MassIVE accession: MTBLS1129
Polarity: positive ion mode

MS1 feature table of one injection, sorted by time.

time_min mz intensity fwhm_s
2.97 120.080 4.9e3 2
2.97 167.549 4.8e3 139
2.97 257.975 4.6e3 3
2.97 356.089 4.0e3 1
2.97 178.549 3.5e3 2
2.97 166.084 3.1e3 3
2.97 564.358 1.5e4 2
2.97 569.310 8.4e3 2
2.97 231.113 3.3e3 2
2.98 575.046 3.1e3 2
2.98 544.140 3.1e3 2
2.98 463.163 1.8e4 2
2.98 374.226 1.1e4 2
2.98 360.210 6.8e3 2
2.98 652.968 3.7e3 1
2.98 652.767 3.3e3 3
2.98 318.184 3.2e3 3
2.99 450.270 1.1e4 2
2.99 374.231 9.9e3 2
2.99 465.164 5.7e3 2
2.99 201.122 3.8e3 3
2.99 555.355 3.5e3 2
2.99 601.329 3.5e3 2
2.99 493.224 3.1e3 3
3.00 332.215 5.4e3 3
3.00 553.298 8.1e3 2
3.00 236.999 5.1e3 9
3.01 519.526 4.0e3 2
3.01 539.957 1.2e4 2
3.01 507.774 9.8e3 2
3.01 342.238 5.7e3 4
3.01 346.230 4.8e3 2
3.01 519.274 3.8e3 2
3.01 809.434 3.4e3 2
3.02 280.099 1.1e4 3
3.02 120.079 9.7e3 1
3.02 151.034 9.4e3 40
3.02 188.916 8.3e3 2
3.02 399.201 5.4e3 3
3.02 86.095 4.0e3 2
3.02 496.613 1.6e4 2
3.02 496.950 7.0e3 2
3.02 743.909 6.1e3 2
3.02 508.269 6.1e3 2
3.02 321.065 5.4e3 2
3.02 508.023 5.3e3 2
3.02 381.952 3.8e3 2
3.02 393.231 3.5e3 3
3.02 509.262 3.3e3 2
3.03 531.752 9.4e3 2
3.03 517.750 7.5e3 2
3.03 498.776 6.2e3 2
3.03 277.076 6.0e3 2
3.03 345.503 5.1e3 3
3.03 509.766 3.8e3 1
3.03 179.065 9.0e3 3
3.03 613.333 5.0e3 2
3.03 463.258 4.7e3 2
3.03 427.164 4.6e3 2
3.03 491.621 4.1e3 2
3.03 378.163 3.7e3 2
3.03 626.842 3.5e3 3
3.04 547.774 1.9e4 2
3.04 283.096 1.1e4 2
3.04 608.381 1.0e4 2
3.04 179.062 8.2e3 2
3.04 482.231 6.4e3 2
3.04 605.012 5.3e3 2
3.04 301.108 4.8e3 1
3.04 566.745 4.6e3 2
3.04 601.832 4.2e3 3
3.04 496.735 3.9e3 3
3.04 260.080 3.0e3 4
3.04 226.105 8.4e3 2
3.04 186.112 7.6e3 2
3.04 454.261 6.0e3 2
3.04 488.273 5.8e3 2
3.04 454.007 5.6e3 2
3.04 204.125 4.3e3 2
3.05 273.955 5.0e3 5
3.05 647.337 6.8e3 3
3.05 643.321 2.9e3 1
3.06 520.268 1.4e4 2
3.06 141.958 7.5e3 99
3.06 360.212 4.9e3 2
3.06 344.253 4.7e3 3
3.06 779.890 4.3e3 2
3.06 588.408 2.9e3 2
3.06 540.042 9.1e3 2
3.06 316.128 8.4e3 2
3.06 394.181 6.9e3 2
3.06 647.085 3.7e3 2
3.06 236.070 3.1e3 2
3.07 502.775 1.3e4 2
3.07 961.580 7.4e3 2
3.07 539.789 7.4e3 2
3.07 961.776 6.0e3 2
3.07 408.211 5.8e3 3
3.07 486.887 4.7e3 2
3.07 719.724 3.2e3 3
